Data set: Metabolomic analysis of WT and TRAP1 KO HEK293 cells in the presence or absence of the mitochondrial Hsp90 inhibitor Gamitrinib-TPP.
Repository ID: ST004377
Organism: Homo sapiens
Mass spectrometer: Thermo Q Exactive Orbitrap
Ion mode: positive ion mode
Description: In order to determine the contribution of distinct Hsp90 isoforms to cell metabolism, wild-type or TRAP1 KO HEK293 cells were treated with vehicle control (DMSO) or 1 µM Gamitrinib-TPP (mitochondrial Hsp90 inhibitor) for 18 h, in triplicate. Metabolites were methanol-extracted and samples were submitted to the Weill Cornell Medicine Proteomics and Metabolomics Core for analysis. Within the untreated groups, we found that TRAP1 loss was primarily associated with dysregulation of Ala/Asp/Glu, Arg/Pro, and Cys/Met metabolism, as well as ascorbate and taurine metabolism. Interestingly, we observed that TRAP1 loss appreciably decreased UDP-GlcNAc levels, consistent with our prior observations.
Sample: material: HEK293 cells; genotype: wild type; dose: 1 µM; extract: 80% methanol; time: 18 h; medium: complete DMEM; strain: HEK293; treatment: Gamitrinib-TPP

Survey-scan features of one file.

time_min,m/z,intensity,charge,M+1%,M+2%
16.44,153.066,1.9e4,-,-,-
16.47,289.053,1.3e5,-,-,-
16.47,147.119,1.1e5,-,-,-
16.47,147.121,3.7e4,-,-,-
16.47,130.091,3.3e4,-,-,-
16.47,409.012,2.9e4,-,-,-
16.47,365.036,2.1e4,-,-,-
16.47,147.125,2.1e4,-,-,-
16.47,430.994,1.7e4,-,-,-
16.47,278.910,1.6e4,-,-,-
16.47,185.069,1.6e4,-,-,-
16.49,311.035,8.6e4,-,-,-
16.49,387.030,4.7e4,-,-,-
16.49,359.164,4.1e4,-,-,-
16.49,367.031,3.5e4,-,-,-
16.49,251.085,2.8e4,-,-,-
16.49,363.046,2.7e4,-,-,-
16.49,389.013,2.2e4,-,-,-
16.49,387.018,1.6e4,-,-,-
16.51,231.069,4.0e4,-,-,-
16.51,85.084,1.7e4,-,-,-
16.55,481.016,3.0e4,-,-,-
16.55,147.169,1.6e4,-,-,-
16.64,200.023,2.4e4,-,-,-
16.64,193.143,2.1e4,-,-,-
16.66,96.056,3.1e4,-,-,-
16.71,159.065,2.6e4,-,-,-
16.75,136.112,4.6e4,-,-,-
16.75,327.008,4.3e4,-,-,-
16.75,136.089,3.5e4,-,-,-
16.77,110.060,3.7e4,-,-,-
16.79,150.113,2.4e4,-,-,-
16.84,168.123,3.5e4,-,-,-
16.84,123.100,2.1e4,-,-,-
16.84,150.128,1.7e4,-,-,-
16.86,164.136,3.0e4,-,-,-
16.86,149.023,1.7e4,-,-,-
16.86,157.086,1.7e4,-,-,-
16.88,186.912,1.8e4,-,-,-
16.90,175.109,8.7e4,-,-,-
16.90,70.065,6.8e4,-,-,-
16.90,175.104,3.1e4,-,-,-
16.90,179.090,3.1e4,-,-,-
16.90,174.088,2.7e4,-,-,-
16.92,175.113,2.0e5,-,-,-
16.92,150.091,4.9e4,-,-,-
16.92,115.075,1.8e4,-,-,-
16.92,136.022,1.8e4,-,-,-
16.92,134.060,1.7e4,-,-,-
16.94,187.180,1.9e4,-,-,-
16.96,158.092,2.6e5,1,9,-
16.96,475.053,1.3e5,1,15,-
16.96,127.098,1.2e5,-,-,-
16.96,112.087,5.1e4,-,-,-
16.96,173.104,4.5e4,-,-,-
16.96,497.034,4.1e4,-,-,-
16.96,157.108,3.1e4,-,-,-
16.96,213.075,2.7e4,-,-,-
16.96,129.113,2.6e4,-,-,-
16.96,202.107,2.1e4,-,-,-
16.96,128.082,1.9e4,-,-,-
16.96,415.036,1.7e4,-,-,-
16.99,219.083,1.6e5,1,6,-
16.99,355.086,3.0e4,-,-,-
16.99,259.075,2.3e4,-,-,-
16.99,164.143,2.0e4,-,-,-
16.99,127.112,1.9e4,-,-,-
16.99,279.092,1.8e4,-,-,-
16.99,373.055,1.7e4,-,-,-
16.99,129.054,1.7e4,-,-,-
16.99,125.096,1.6e4,-,-,-
16.99,519.016,1.6e4,-,-,-
17.01,175.125,2.1e5,-,-,-
17.01,253.096,2.6e4,-,-,-
17.01,339.041,2.4e4,-,-,-
17.01,131.118,2.3e4,-,-,-
17.01,129.127,1.7e4,-,-,-
17.03,295.077,9.5e4,-,-,-
17.03,235.057,1.8e4,-,-,-
17.05,317.059,6.8e4,-,-,-
17.05,175.131,4.9e4,-,-,-
17.05,177.119,2.6e4,-,-,-
17.05,164.107,2.0e4,-,-,-
17.05,171.101,1.9e4,-,-,-
17.05,395.037,1.6e4,-,-,-
17.07,175.102,2.5e4,-,-,-
17.07,184.046,2.1e4,-,-,-
17.09,124.938,2.0e4,-,-,-
17.12,164.930,2.6e5,-,-,-
17.14,180.904,5.8e4,-,-,-
17.18,139.075,1.9e4,-,-,-
17.25,133.105,2.4e4,-,-,-
17.31,166.054,2.7e4,-,-,-
17.38,175.113,5.6e4,-,-,-
17.40,388.022,8.2e4,-,-,-
17.40,202.144,1.6e4,-,-,-
17.42,276.071,4.1e4,-,-,-
17.42,194.045,3.7e4,-,-,-
17.42,541.996,2.4e4,-,-,-
17.42,212.055,2.1e4,-,-,-
17.42,403.996,1.6e4,-,-,-
17.44,360.033,1.9e5,1,15,6
17.44,555.147,2.1e4,-,-,-
17.46,304.066,1.1e5,1,14,-
17.46,464.018,8.7e4,-,-,-
17.46,665.128,5.9e4,1,29,-
17.46,339.103,3.9e4,-,-,-
17.46,382.014,3.8e4,-,-,-
17.46,410.004,3.0e4,-,-,-
17.46,549.981,2.7e4,-,-,-
17.46,687.111,2.7e4,-,-,-
17.46,258.061,2.1e4,-,-,-
17.46,581.974,2.0e4,-,-,-
17.49,486.001,3.4e4,-,-,-
17.49,286.056,2.5e4,-,-,-
17.53,367.044,3.7e4,-,-,-
17.53,464.004,2.5e4,-,-,-
17.64,133.086,2.5e4,-,-,-
17.64,216.160,1.8e4,-,-,-
17.66,186.112,2.0e4,-,-,-
17.71,402.875,2.3e4,-,-,-
17.73,427.932,2.3e4,-,-,-
17.75,157.134,2.2e4,-,-,-
17.75,153.066,1.7e4,-,-,-
17.88,320.218,2.1e4,-,-,-
17.93,366.881,1.9e4,-,-,-
17.95,391.284,9.2e4,-,-,-
17.95,243.983,2.9e4,-,-,-
17.97,242.907,4.6e4,-,-,-
17.97,146.019,3.6e4,-,-,-
17.99,118.123,2.0e4,-,-,-
18.01,532.847,2.0e4,-,-,-
18.01,107.070,2.0e4,-,-,-
18.04,320.884,2.2e4,-,-,-
18.06,380.894,1.9e4,-,-,-
18.08,224.088,2.7e4,-,-,-
18.10,109.076,2.4e4,-,-,-
18.10,284.960,1.8e4,-,-,-
18.10,337.933,1.6e4,-,-,-
18.12,183.062,8.3e4,-,-,-
18.12,222.005,3.3e4,-,-,-
18.12,368.906,1.7e4,-,-,-
18.12,122.060,1.6e4,-,-,-
18.15,324.899,2.2e4,-,-,-
18.17,247.004,4.9e4,-,-,-
18.19,121.086,2.9e4,-,-,-
18.19,346.881,2.5e4,-,-,-
18.19,153.066,1.8e4,-,-,-
18.23,287.948,2.2e4,-,-,-
18.26,227.069,1.7e4,-,-,-
18.30,207.078,2.6e4,-,-,-
18.32,338.884,2.1e4,-,-,-
18.34,355.944,2.4e4,-,-,-
18.34,444.894,1.7e4,-,-,-
18.37,246.922,4.9e4,-,-,-
18.37,331.944,3.4e4,-,-,-
18.37,373.322,2.6e4,-,-,-
18.37,174.113,2.5e4,-,-,-
18.37,323.910,2.0e4,-,-,-
18.39,202.056,1.7e4,-,-,-
18.41,206.027,5.2e4,-,-,-
18.43,456.858,2.6e4,-,-,-
18.48,335.945,2.4e4,-,-,-
18.50,147.169,1.6e4,-,-,-
18.52,90.091,8.2e4,-,-,-
18.52,414.877,2.9e4,-,-,-
18.57,180.159,7.4e4,-,-,-
18.57,236.113,6.8e4,-,-,-
18.57,432.888,5.1e4,-,-,-
18.57,140.107,4.5e4,-,-,-
18.57,394.932,2.5e4,-,-,-
18.57,141.091,2.4e4,-,-,-
18.57,468.854,2.1e4,-,-,-
18.59,393.298,4.9e4,-,-,-
18.59,321.913,3.2e4,-,-,-
18.61,313.934,2.0e4,-,-,-
18.65,103.131,2.4e4,-,-,-
18.65,281.968,2.1e4,-,-,-
18.70,261.121,3.6e4,-,-,-
18.70,334.961,2.0e4,-,-,-
18.72,352.971,3.4e4,-,-,-
18.72,116.143,1.8e4,-,-,-
18.74,152.128,2.2e4,-,-,-
18.76,315.971,2.3e4,-,-,-
18.76,274.994,2.2e4,-,-,-
18.76,389.977,2.0e4,-,-,-
18.79,234.077,8.7e4,-,-,-
18.79,116.118,3.3e4,-,-,-
18.79,155.082,2.7e4,-,-,-
18.83,400.887,4.4e4,1,19,-
18.83,370.982,3.7e4,-,-,-
18.83,245.071,3.3e4,-,-,-
18.83,153.066,1.6e4,-,-,-
18.85,124.059,3.5e4,-,-,-
18.85,187.037,1.7e4,-,-,-
18.87,346.982,6.8e4,-,-,-
18.87,316.955,2.4e4,-,-,-
18.87,106.972,1.9e4,-,-,-
18.90,88.112,2.0e5,-,-,-
18.90,536.862,2.6e4,-,-,-
18.90,239.027,2.6e4,-,-,-
18.90,447.925,2.0e4,-,-,-
18.90,250.051,1.6e4,-,-,-
18.92,275.978,7.6e4,-,-,-
18.92,246.933,2.9e4,-,-,-
18.92,76.076,2.1e4,-,-,-
18.92,226.988,1.7e4,-,-,-
18.92,405.200,1.6e4,-,-,-
18.94,104.992,1.0e5,-,-,-
18.94,240.011,8.4e4,-,-,-
18.94,144.928,8.3e4,-,-,-
18.94,293.989,6.9e4,-,-,-
18.94,264.011,6.2e4,-,-,-
18.94,168.946,5.2e4,-,-,-
18.94,278.903,4.6e4,-,-,-
18.94,339.971,4.4e4,-,-,-
18.94,210.957,2.5e4,-,-,-
18.94,244.933,2.4e4,-,-,-
18.94,418.893,2.3e4,-,-,-
18.94,304.899,2.2e4,-,-,-
18.94,276.962,1.9e4,-,-,-
18.96,186.034,2.4e5,-,-,-
18.96,203.061,1.0e5,-,-,-
18.96,351.937,9.2e4,-,-,-
18.96,204.045,7.5e4,-,-,-
18.96,454.869,7.2e4,-,-,-
18.96,298.944,6.9e4,-,-,-
18.96,162.034,4.8e4,-,-,-
18.96,257.933,4.8e4,-,-,-
18.96,374.903,4.7e4,-,-,-
18.96,258.022,3.9e4,-,-,-
18.96,453.880,2.9e4,-,-,-
18.96,311.945,2.5e4,-,-,-
18.96,234.918,1.8e4,-,-,-
18.96,390.348,1.8e4,-,-,-
18.96,143.107,1.6e4,-,-,-
20.75,206.028,1.0e5,-,-,-
20.75,186.995,9.6e4,-,-,-
20.75,247.004,9.1e4,-,-,-
20.75,222.005,7.2e4,-,-,-
20.75,262.982,6.4e4,-,-,-
20.75,218.034,5.4e4,-,-,-
20.75,183.012,4.6e4,-,-,-
20.75,198.989,4.2e4,-,-,-
20.75,199.001,3.5e4,-,-,-
20.75,180.978,3.4e4,-,-,-
20.75,209.052,3.4e4,-,-,-
20.75,307.063,3.3e4,-,-,-
20.75,186.036,2.9e4,-,-,-
20.75,146.165,2.5e4,-,-,-
20.75,323.040,2.3e4,-,-,-
20.75,329.006,2.1e4,-,-,-
20.75,200.997,1.7e4,-,-,-
20.77,84.081,2.0e5,1,6,-
20.77,181.028,1.9e5,1,7,-
20.77,114.073,1.9e5,-,-,-
20.77,98.071,1.9e5,1,5,-
20.77,118.086,1.5e5,-,-,-
20.77,183.062,1.5e5,-,-,-
20.77,212.095,1.4e5,1,8,5
20.77,140.002,1.2e5,1,3,-
20.77,158.013,1.2e5,-,-,-
20.77,142.035,1.2e5,1,7,22
20.77,101.096,1.0e5,-,-,-
20.77,202.056,8.1e4,1,10,13
20.77,225.072,7.2e4,-,-,-
20.77,164.930,6.4e4,-,-,-
20.77,199.039,6.2e4,-,-,-
20.77,83.060,6.0e4,-,-,-
20.77,81.045,5.9e4,-,-,-
20.77,171.113,5.8e4,1,10,-
20.77,87.081,5.3e4,-,-,-
20.77,241.050,5.2e4,-,-,-
20.77,166.052,4.7e4,-,-,-
20.77,206.078,4.3e4,-,-,-
20.77,98.096,4.1e4,-,-,-
20.77,160.046,4.0e4,1,14,15
20.77,71.086,3.9e4,-,-,-
20.77,184.046,3.6e4,-,-,-
20.77,200.023,3.6e4,-,-,-
20.77,90.073,3.3e4,-,-,-
20.77,176.023,3.1e4,-,-,-
20.77,128.954,3.0e4,-,-,-
20.77,234.077,2.9e4,-,-,-
20.77,222.055,2.8e4,1,13,-
20.77,203.007,2.5e4,-,-,-
20.77,227.926,2.3e4,-,-,-
20.77,99.055,2.3e4,-,-,-
20.77,263.028,2.3e4,-,-,-
20.77,218.984,2.2e4,-,-,-
20.77,185.059,2.1e4,-,-,-
20.77,247.094,2.1e4,-,-,-
20.77,140.068,2.1e4,-,-,-
20.77,132.077,2.0e4,-,-,-
20.77,168.025,1.9e4,-,-,-
20.77,194.118,1.9e4,-,-,-
20.77,125.071,1.9e4,-,-,-
20.77,112.112,1.9e4,-,-,-
20.77,240.011,1.7e4,-,-,-
20.77,202.180,1.7e4,-,-,-
20.77,225.029,1.7e4,-,-,-
20.77,164.017,1.7e4,-,-,-
20.77,115.112,1.6e4,-,-,-
20.79,142.948,1.6e5,-,-,-
20.79,114.091,1.5e5,1,9,-
20.79,223.064,1.1e5,-,-,-
20.79,297.082,1.1e5,-,-,-
20.79,175.119,7.4e4,1,8,-
20.79,129.127,4.2e4,1,11,-
20.79,123.079,3.2e4,-,-,-
20.79,262.907,2.9e4,-,-,-
20.79,87.092,2.9e4,-,-,-
20.79,161.082,2.3e4,-,-,-
20.79,173.006,2.3e4,-,-,-
20.79,74.096,2.3e4,-,-,-
20.79,140.032,2.3e4,-,-,-
20.79,137.082,2.2e4,-,-,-
20.79,149.082,2.0e4,-,-,-
20.79,240.925,1.7e4,-,-,-
20.79,116.071,1.7e4,-,-,-
20.79,299.079,1.6e4,-,-,-
20.79,298.082,1.6e4,-,-,-
20.79,128.071,1.6e4,-,-,-
20.82,102.055,1.7e5,-,-,-
20.82,145.097,7.2e4,1,6,-
20.82,85.076,5.4e4,-,-,-
20.82,178.109,2.4e4,-,-,-
20.82,118.050,2.3e4,-,-,-
20.82,101.071,2.1e4,-,-,-
20.82,126.016,1.9e4,-,-,-
20.86,114.091,1.9e5,-,-,-
20.86,158.154,1.9e5,1,10,-
20.86,125.090,6.0e4,-,-,-
20.86,130.159,4.7e4,-,-,-
20.86,179.093,3.6e4,1,8,-
20.86,163.133,3.0e4,-,-,-
20.86,133.061,2.9e4,-,-,-
20.86,128.118,2.6e4,-,-,-
20.86,126.103,2.3e4,-,-,-
20.86,176.962,2.2e4,-,-,-
20.86,425.931,1.7e4,-,-,-
20.93,102.055,2.3e5,-,-,-
20.93,114.073,1.9e5,-,-,-
20.93,84.081,1.9e5,-,-,-
20.93,98.071,1.9e5,-,-,-
20.93,101.096,8.5e4,-,-,-
20.93,145.097,8.2e4,-,-,-
20.93,81.045,6.2e4,-,-,-
20.93,87.092,4.8e4,-,-,-
20.93,87.081,4.4e4,-,-,-
20.93,104.071,3.4e4,-,-,-
20.93,71.086,3.3e4,-,-,-
20.93,98.096,3.0e4,-,-,-
20.93,90.073,2.8e4,-,-,-
20.93,100.063,2.6e4,-,-,-
20.93,101.071,2.5e4,-,-,-
20.93,151.024,2.5e4,-,-,-
20.93,99.055,2.3e4,-,-,-
20.93,168.050,2.2e4,-,-,-
20.93,75.055,2.1e4,-,-,-
20.93,74.060,1.8e4,-,-,-
20.93,76.039,1.7e4,-,-,-
20.98,388.342,2.4e5,1,25,-
20.98,259.190,1.7e4,-,-,-
20.98,198.944,1.6e4,-,-,-
21.16,114.091,2.1e5,-,-,-
21.16,118.086,6.9e4,-,-,-
21.16,98.071,5.8e4,-,-,-
21.16,74.096,3.5e4,-,-,-
21.16,104.992,3.2e4,-,-,-
21.16,83.060,2.7e4,-,-,-
21.16,84.044,2.3e4,-,-,-
21.16,87.092,2.2e4,-,-,-
21.16,120.066,1.9e4,-,-,-
21.16,76.039,1.7e4,-,-,-
21.18,388.342,1.6e5,1,26,-
21.18,130.050,1.4e5,-,-,-
21.18,142.948,1.3e5,-,-,-
21.18,147.077,1.2e5,-,-,-
21.18,347.954,8.3e4,1,23,-
21.18,269.976,8.0e4,-,-,-
21.18,148.061,7.1e4,1,6,-
21.18,156.077,5.2e4,-,-,-
21.18,327.008,5.1e4,-,-,-
21.18,329.005,4.9e4,-,-,-
21.18,147.113,3.9e4,-,-,-
21.18,407.921,3.7e4,-,-,-
21.18,274.932,3.7e4,-,-,-
21.18,158.013,3.6e4,-,-,-
21.18,128.954,3.3e4,-,-,-
21.18,125.071,2.2e4,-,-,-
21.18,485.898,1.9e4,1,30,-
21.18,184.073,1.9e4,-,-,-
21.18,329.943,1.7e4,-,-,-
21.18,123.055,1.6e4,-,-,-
21.25,104.071,5.0e4,-,-,-
21.25,85.076,4.8e4,-,-,-
21.25,84.044,2.8e4,-,-,-
21.25,101.071,2.2e4,-,-,-
21.25,102.091,2.0e4,-,-,-
